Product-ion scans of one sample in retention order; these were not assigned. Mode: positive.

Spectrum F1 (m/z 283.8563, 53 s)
70.0644  7; 84.0784  15; 120.0813  11; 130.0823  14; 141.1024  6; 147.1088  11; 156.0761  6; 162.1251  11; 169.1319  100; 170.1358  12; 176.1245  5; 183.1478  7; 197.1266  13; 214.1557  20; 266.1833  4

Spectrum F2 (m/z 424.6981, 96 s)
103.0507  5; 115.0865  4; 120.0789  100; 121.0818  10; 127.0465  3; 129.1006  7; 141.1000  3; 158.0920  5; 159.0760  3; 166.0839  3; 173.0551  6; 175.1163  10; 187.0690  2; 191.1157  11; 203.0668  3; 209.0854  3; 212.1376  3; 213.0980  3; 219.1140  3; 230.1463  3; 231.0617  3; 235.1046  4; 244.0882  4; 255.1449  28; 256.1485  6; 272.1720  8; 288.0806  9; 289.0858  4; 326.1843  5; 343.2091  12; 359.1182  7

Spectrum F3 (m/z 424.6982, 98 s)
70.0644  2; 103.0532  6; 115.0859  3; 120.0788  100; 121.0816  7; 140.0788  4; 141.0649  3; 141.1005  3; 145.0582  4; 158.0898  4; 159.0740  2; 169.0927  2; 173.0540  6; 175.1179  10; 191.1165  9; 230.1519  3; 231.0585  3; 244.0928  3; 255.1440  23; 256.1458  3; 272.1717  7; 288.0808  8; 326.1842  3; 343.2079  15; 344.2130  4; 359.1181  2

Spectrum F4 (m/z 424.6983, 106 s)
70.0636  4; 103.0523  4; 115.0861  2; 120.0795  100; 121.0822  12; 127.0486  3; 129.0645  3; 140.0795  3; 141.0996  2; 145.0603  3; 158.0912  5; 173.0554  8; 175.1172  10; 191.1164  9; 212.1366  2; 230.1477  2; 244.0904  2; 255.1435  21; 256.1454  3; 272.1681  6; 288.0791  7; 326.1841  3; 343.2083  15; 344.2104  3; 359.1195  3

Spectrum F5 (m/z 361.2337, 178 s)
70.0645  8; 84.0797  2; 162.1248  7; 169.1321  100; 170.1360  10; 176.1233  3; 197.1275  17; 214.1533  10; 229.1540  11; 233.1609  12; 281.6884  12; 282.1884  3; 295.6856  3; 325.2221  12

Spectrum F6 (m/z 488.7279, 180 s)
70.0646  2; 103.0530  2; 120.0792  100; 121.0827  12; 129.0637  5; 140.0801  3; 158.0907  4; 173.0539  5; 175.1177  11; 177.1008  13; 191.1159  5; 205.0965  5; 212.1374  3; 219.1119  2; 230.1498  2; 231.0594  2; 231.1121  2; 244.0917  4; 255.1441  31; 256.1461  5; 272.1710  9; 276.1332  8; 288.0813  9; 326.1819  4; 343.2080  25; 344.2106  5; 359.1197  5; 458.2356  14; 459.2366  3

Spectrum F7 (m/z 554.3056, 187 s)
70.0629  14; 126.0535  15; 129.1009  13; 130.0850  10; 147.1105  22; 157.0959  100; 158.0994  11; 171.1110  48; 181.0967  26; 185.0903  97; 186.0954  10; 195.1117  14; 199.1077  38; 240.1327  9; 242.1123  10; 268.1277  9; 282.1439  16; 286.1395  27; 296.1597  10; 312.6898  23; 313.1929  9; 333.2107  10; 353.2146  9; 379.1967  15; 381.2121  11; 399.2250  12; 411.7404  23; 412.2432  14; 430.2674  42; 450.2678  9; 453.2578  10; 478.2641  8; 496.2773  8; 527.3190  100; 528.3204  25; 554.3040  12

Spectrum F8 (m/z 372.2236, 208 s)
58.9608  4; 86.0948  19; 87.0985  3; 102.0539  4; 110.0704  8; 120.0775  4; 129.1029  7; 130.0868  3; 136.0755  6; 141.1012  4; 154.0454  14; 155.1142  5; 158.0918  3; 171.1111  3; 175.1145  7; 185.0527  4; 188.0674  8; 200.1400  9; 201.1219  4; 214.0876  3; 229.1137  4; 230.0719  5; 255.1079  8; 271.1743  5; 301.1149  100; 302.1178  16; 343.1631  3; 368.1924  4

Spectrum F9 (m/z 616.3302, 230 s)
86.0948  14; 129.1001  7; 147.1121  5; 173.1270  100; 174.1281  5; 182.0800  4; 186.0849  5; 198.0858  5; 201.1215  29; 215.1384  6; 216.0964  7; 226.1171  5; 228.1315  4; 231.0972  9; 241.0805  6; 243.1317  5; 244.1283  3; 259.0896  15; 261.1553  15; 287.1350  8; 312.1573  5; 330.1648  8; 354.1660  5; 355.1963  4; 372.1804  4; 374.2351  4; 400.2148  6; 415.9744  3; 459.2104  5; 475.2870  8; 475.9861  4; 477.9912  6; 511.2483  4; 540.0060  15; 558.0206  7; 589.3298  6

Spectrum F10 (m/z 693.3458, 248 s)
86.0952  49; 120.0787  8; 143.1164  30; 166.0841  23; 171.1111  50; 201.1212  7; 217.0804  53; 229.1166  24; 245.0752  100; 246.0783  10; 255.1326  8; 277.1172  37; 284.1965  15; 286.1386  48; 287.1415  8; 288.2014  11; 295.1279  14; 330.1646  6; 332.1242  9; 353.2162  6; 358.1599  18; 387.1866  9; 392.1439  16; 399.2234  49; 400.2263  12; 410.1556  21; 415.1819  44; 416.1847  10; 483.2493  6; 500.2715  14; 528.2664  21; 529.2694  6; 557.7800  19; 558.2815  10; 562.2501  7; 693.3456  61

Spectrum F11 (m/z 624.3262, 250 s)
393.9699  2; 475.9921  2; 477.9887  4; 540.0047  11; 558.0162  4; 622.0286  100

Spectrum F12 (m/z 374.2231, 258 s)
72.0788  4; 84.0782  5; 86.0577  3; 86.0936  3; 103.0524  3; 114.0532  4; 120.0788  100; 121.0830  9; 129.0993  9; 130.0838  8; 147.1114  14; 184.0652  3; 191.1153  7; 192.1175  4; 219.1096  10; 220.1182  3; 228.1327  7; 260.1998  6; 261.2020  2; 276.1350  9; 347.2074  3

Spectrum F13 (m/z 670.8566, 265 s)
70.0636  4; 86.0950  16; 120.0778  4; 129.0999  6; 136.0741  15; 143.1167  5; 171.1086  4; 173.1257  8; 186.0870  4; 201.1203  4; 212.0961  4; 215.1351  4; 229.1526  100; 230.1556  19; 240.1333  14; 242.1521  4; 243.1314  10; 244.0895  11; 250.1228  4; 257.1295  5; 258.1444  7; 309.1441  15; 326.1750  4; 343.1959  6; 357.1763  6; 358.1624  6; 373.1357  5; 387.1858  7; 441.2015  4; 486.2144  4; 502.2234  4; 598.3599  4; 599.3032  4; 612.2556  4; 630.2645  5; 663.0211  4

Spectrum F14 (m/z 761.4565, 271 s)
86.0956  2; 120.0783  11; 129.1016  5; 144.1001  3; 147.1110  2; 157.0937  2; 161.1273  8; 219.1124  2; 228.1315  2; 235.1159  3; 242.1474  2; 260.1962  4; 261.1223  25; 262.1249  4; 270.1814  2; 274.2118  18; 275.2131  2; 276.1346  8; 306.1582  2; 332.1598  32; 333.1639  7; 373.2785  3; 374.2783  2; 375.2020  2; 389.1811  66; 390.1846  17; 430.3016  8; 431.3049  2; 460.2508  2; 488.2491  10; 489.2477  3; 501.3372  2; 502.2665  5; 503.2731  2; 648.4077  3; 761.4565  100

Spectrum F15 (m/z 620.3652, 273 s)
86.0955  3; 120.0787  6; 125.9909  3; 201.1196  4; 233.1633  9; 261.1560  4; 269.9384  4; 287.9491  3; 289.9419  7; 290.9254  3; 291.9398  4; 311.9442  3; 329.9574  3; 331.9519  10; 333.9492  4; 351.9606  9; 353.9540  4; 373.9658  5; 376.1843  5; 391.9753  3; 393.9700  24; 395.9617  5; 411.9774  3; 413.9776  13; 414.9627  3; 415.9716  12; 455.9877  21; 457.9859  6; 475.9914  21; 477.9888  41; 478.9851  4; 494.0080  3; 540.0057  100; 541.0060  11; 558.0159  31; 559.0187  4

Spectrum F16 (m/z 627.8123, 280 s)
70.0645  3; 86.0956  4; 102.0529  3; 104.0522  3; 120.0783  30; 129.1021  4; 184.0745  5; 201.1078  4; 211.1527  8; 215.1358  2; 239.1496  4; 247.1092  100; 248.1132  15; 249.1057  7; 256.1765  3; 351.6850  2; 354.1705  4; 360.1936  4; 371.2010  14; 372.2047  3; 518.2697  3; 585.2941  3; 602.2796  3; 624.0349  5; 625.0303  7

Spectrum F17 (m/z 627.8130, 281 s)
70.0630  5; 86.0944  6; 120.0782  23; 121.0865  5; 136.0742  15; 184.0719  16; 201.1277  5; 215.1387  5; 247.1096  100; 248.1141  9; 249.1125  6; 302.1486  5; 354.1784  5; 371.2033  17; 372.2047  6; 619.3164  5; 624.0351  13; 625.0358  17

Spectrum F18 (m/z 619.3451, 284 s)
72.0797  2; 120.0792  86; 121.0824  8; 129.1001  9; 132.0998  3; 157.0962  6; 191.1160  6; 200.1381  3; 219.1112  14; 228.1318  5; 231.1685  4; 233.1267  4; 261.1217  100; 262.1259  17; 276.1332  27; 277.1357  5; 289.9423  2; 304.1651  7; 331.9539  4; 332.1595  78; 333.1622  16; 347.2071  5; 351.9572  3; 389.1809  63; 390.1844  14; 391.1859  2; 393.9687  7; 413.9758  5; 415.9724  5; 455.9864  6; 475.9923  8; 477.9884  14; 488.2472  3; 540.0049  34; 541.0056  3; 558.0159  11

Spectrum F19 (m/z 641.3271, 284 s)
261.1218  1; 326.1492  1; 329.1483  1; 332.1636  1; 381.2093  1; 383.1705  1; 411.1620  1; 429.1744  12; 430.1756  2; 482.2365  6; 483.2400  2; 510.2327  2; 527.2637  1; 528.2422  39; 529.2458  10; 530.2482  2; 641.3264  100

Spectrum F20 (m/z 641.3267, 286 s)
110.0707  4; 120.0774  3; 129.1004  4; 159.0900  4; 184.0710  5; 215.1342  5; 429.1759  13; 430.1769  5; 482.2320  9; 528.2456  33; 529.2377  7; 602.0285  4; 641.3271  100

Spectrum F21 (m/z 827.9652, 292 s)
120.0796  9; 147.1100  11; 157.1322  18; 159.0914  12; 185.1245  10; 199.1031  8; 217.1319  52; 227.1002  28; 229.1189  8; 244.0892  10; 245.1281  51; 246.1351  7; 260.1961  36; 261.1979  8; 282.1797  15; 340.1868  11; 343.1591  16; 429.2502  8; 431.2072  18; 456.2527  8; 486.2929  100; 487.2973  32; 529.2480  8; 545.2532  9; 585.3616  27; 586.3658  15; 674.2931  20; 675.2867  8; 698.4416  16; 735.9030  91; 736.4021  96; 736.9039  46; 737.4062  9; 773.3651  15; 797.5264  11; 827.9691  8

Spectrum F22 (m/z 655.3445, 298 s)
120.0777  2; 121.0820  1; 129.1002  1; 147.1080  1; 201.1182  1; 229.0983  1; 261.1223  1; 326.1459  1; 395.2260  1; 411.1664  1; 429.1749  12; 430.1800  3; 488.2889  2; 496.2517  7; 497.2506  2; 524.2474  2; 541.2717  1; 542.2593  32; 543.2613  10; 544.2598  1; 655.3432  100

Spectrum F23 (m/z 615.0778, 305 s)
84.0788  10; 86.0953  64; 104.0506  8; 129.1007  90; 136.0736  100; 137.0764  12; 141.1023  7; 156.0995  7; 157.1315  9; 183.1108  14; 184.0724  29; 199.1802  9; 201.1221  90; 202.1226  13; 203.1027  8; 227.1709  7; 229.1162  50; 231.0988  9; 251.1046  14; 260.1418  12; 312.1306  9; 370.1714  9; 378.1764  16; 395.2029  10; 462.2291  9; 490.2795  11; 490.7854  8; 524.2443  11; 575.3121  8

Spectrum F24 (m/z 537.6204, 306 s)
84.0792  5; 86.0954  14; 129.1007  24; 136.0740  61; 137.0771  5; 141.1009  10; 156.1005  13; 169.1325  3; 171.0740  6; 175.1170  15; 183.1125  7; 184.0959  4; 189.0853  11; 201.1218  100; 202.1251  11; 203.1002  3; 217.0804  21; 217.1365  3; 229.1167  7; 231.0954  3; 249.1583  7; 251.1013  17; 260.1415  9; 269.1211  3; 277.1532  3; 279.0964  7; 287.1346  4; 304.1602  3; 373.2263  4; 380.1443  14; 388.1809  5; 392.1781  3; 405.2079  12; 493.2285  3; 518.2926  20; 519.2947  5

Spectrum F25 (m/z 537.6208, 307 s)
84.0798  4; 86.0954  15; 129.1003  31; 130.1025  4; 136.0739  63; 137.0776  8; 141.1010  10; 156.1006  14; 158.0888  4; 171.0752  6; 175.1171  15; 183.1103  6; 184.0948  5; 189.0852  11; 197.1625  4; 201.1222  100; 202.1249  12; 217.0805  23; 217.1338  4; 227.1727  4; 229.1165  10; 231.0961  5; 249.1588  11; 251.1015  18; 252.1041  4; 260.1405  8; 269.1240  4; 277.1530  4; 279.0980  7; 373.2268  5; 380.1445  16; 381.1483  4; 388.1837  5; 405.2086  12; 518.2946  20; 519.2968  6

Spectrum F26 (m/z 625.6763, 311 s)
289.9416  2; 331.9524  4; 351.9578  3; 393.9676  6; 413.9753  4; 415.9742  3; 455.9860  4; 475.9928  5; 477.9875  7; 478.9918  2; 540.0048  16; 541.0093  8; 558.0162  6; 559.0190  2; 622.0291  100; 623.0313  80; 624.0342  15

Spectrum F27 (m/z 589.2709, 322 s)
124.9992  2; 145.0959  2; 161.1279  2; 184.0739  7; 381.3176  6; 399.3225  7; 417.3339  11; 418.3402  2; 453.2496  2; 471.2554  3; 472.2643  3; 535.2399  5; 553.2543  3; 558.0265  2; 571.2589  34; 572.2678  9; 573.2674  3; 589.2719  100

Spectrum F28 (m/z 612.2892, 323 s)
553.2506  2; 571.2610  24; 572.2640  8; 573.2639  2; 589.2716  100; 590.2758  32; 591.2732  10; 592.2750  2

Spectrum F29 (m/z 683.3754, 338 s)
423.2528  5; 622.0262  15; 683.3743  100

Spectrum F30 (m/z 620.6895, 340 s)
184.0741  2; 204.9733  3; 269.9351  4; 274.9287  2; 287.9499  3; 289.9410  6; 290.9254  3; 291.9366  4; 311.9467  3; 329.9545  2; 331.9522  10; 333.9508  3; 349.9598  2; 351.9592  9; 352.9409  2; 353.9552  6; 371.9682  2; 373.9641  3; 391.9724  2; 393.9698  18; 395.9669  3; 411.9788  2; 413.9758  14; 415.9714  12; 416.9598  3; 455.9860  17; 457.9837  6; 475.9930  22; 477.9891  37; 478.9881  5; 493.9990  2; 540.0065  100; 541.0111  9; 558.0169  35; 559.0196  3

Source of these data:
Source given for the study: food metagenome
MS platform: maXis
Study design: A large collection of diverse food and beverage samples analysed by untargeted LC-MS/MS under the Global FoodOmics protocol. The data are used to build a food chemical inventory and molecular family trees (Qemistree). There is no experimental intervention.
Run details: method: dilution 10x; material: usipa (boiled maize flour)
Data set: GFOP - subsets - Qemistree
